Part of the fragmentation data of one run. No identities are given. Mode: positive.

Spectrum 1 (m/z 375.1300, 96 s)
(85.0289 6), (97.0289 3), (102.0915 3), (109.0286 2), (127.0391 16), (145.0492 4), (147.0440 10), (150.0550 11), (163.0390 11), (169.0260 6), (177.0543 3), (178.0498 100), (179.0534 13), (196.0605 20), (197.0634 2), (212.0916 3), (213.1120 7), (215.0523 5), (231.0110 16), (331.1360 3), (357.1045 3), (375.1246 34)

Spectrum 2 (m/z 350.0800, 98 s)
(75.9490 1), (81.0342 7), (81.0711 1), (85.0296 3), (97.0296 1), (101.0612 4), (109.0301 5), (127.0404 3), (129.1400 1), (153.1290 2), (156.9654 1), (157.0876 1), (163.0409 4), (179.0355 1), (181.0870 1), (185.0447 7), (188.0320 11), (189.0381 3), (189.0538 2), (333.1491 2), (350.0844 100)

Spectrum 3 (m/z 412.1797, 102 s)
(85.0297 11), (89.0401 4), (109.0298 4), (127.0408 18), (135.0456 7), (145.0306 14), (148.0405 4), (162.0427 6), (163.0390 100), (164.0221 16), (164.0445 19), (164.0708 22), (169.1246 4), (173.0474 14), (177.0575 18), (182.0812 25), (187.1355 15), (271.1088 23), (281.1022 5), (299.1076 4), (335.1289 12), (353.0936 4)

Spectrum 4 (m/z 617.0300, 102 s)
(100.9922 6), (131.0034 11), (132.9821 10), (145.0299 9), (149.0140 15), (150.9914 25), (158.9985 14), (163.0388 100), (164.0436 6), (169.0044 15), (177.0094 23), (190.9884 5), (209.0000 10), (220.9964 20), (237.0072 59), (255.0169 28), (264.9911 27), (273.0315 12), (282.9967 18), (436.9966 10), (454.9977 75), (456.0096 15)

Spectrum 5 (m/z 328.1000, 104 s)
(85.0297 2), (120.0445 23), (121.0493 2), (148.0392 100), (149.0429 10), (150.9914 7), (163.0389 26), (164.0446 2), (166.0499 30), (166.0884 2), (167.0533 3), (168.1044 2), (169.0043 2), (264.9868 6), (283.0019 4)

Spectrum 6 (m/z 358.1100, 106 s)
(85.0290 6), (97.0289 2), (127.0392 4), (135.1170 3), (150.0550 20), (163.0389 7), (178.0499 100), (179.0533 11), (179.1064 6), (196.0605 8), (197.1172 16)

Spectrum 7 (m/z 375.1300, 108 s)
(85.0289 6), (97.0288 3), (119.0493 2), (127.0389 3), (147.0440 23), (150.0549 11), (163.0387 8), (169.0260 20), (177.0547 3), (178.0498 100), (179.0532 11), (194.0448 3), (196.0604 19), (197.0638 3), (215.0522 3), (231.0111 51), (359.0742 2), (375.1253 18)

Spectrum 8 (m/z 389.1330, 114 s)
(85.0300 8), (105.0353 16), (107.0873 8), (125.0981 53), (149.0256 65), (149.0984 44), (151.1140 10), (153.0934 15), (155.0726 14), (163.0415 29), (163.1506 9), (164.0427 10), (179.0732 14), (191.1463 33), (208.0643 10), (209.1573 95), (210.1606 16), (313.1157 56), (314.1187 14), (357.1130 100), (358.1084 23), (389.1334 38)

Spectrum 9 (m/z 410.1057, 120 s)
(85.0296 4), (185.0419 26), (201.0394 4), (203.0524 33), (229.1196 17), (230.0461 5), (230.1270 4), (231.1387 4), (248.0289 6), (248.0526 100), (249.0566 13), (249.1139 5), (266.9875 5), (394.0301 4)

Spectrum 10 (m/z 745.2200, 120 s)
(95.0861 3), (149.0961 4), (150.0549 11), (178.0498 100), (179.0534 10), (180.0659 5), (196.0604 30), (197.0634 3), (207.1382 9), (208.0603 65), (208.1402 2), (209.0638 7), (209.1536 5), (226.0709 11), (227.1281 2), (380.0948 2)

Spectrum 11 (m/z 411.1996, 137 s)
(85.0289 1), (127.0391 2), (163.0402 1), (173.0460 1), (232.0635 1), (299.0539 1), (325.0420 1), (339.0929 1), (380.0967 1), (411.1992 100)

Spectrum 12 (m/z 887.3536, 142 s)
(138.0931 7), (152.0726 9), (166.0861 20), (172.0393 9), (182.0812 38), (183.0846 4), (190.0500 5), (194.0812 45), (195.0847 5), (200.0917 6), (204.0655 100), (205.0689 13), (212.0916 55), (213.0950 7), (301.1183 8), (319.1292 6), (323.1021 5), (325.1181 14), (333.1447 6), (343.1288 5), (357.1442 19), (358.1474 5)

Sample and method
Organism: Zea mays
Mass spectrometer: Q-Exactive
Study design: Untargeted LC-MS/MS metabolomics of maize plants, with healthy and infected groups and a set of tissue-type samples. The design appears to compare healthy with infected plants.
This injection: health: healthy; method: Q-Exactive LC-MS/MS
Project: 3D-Maize I
Keywords: Maize, Metabolomics, LC-MS/MS
MassIVE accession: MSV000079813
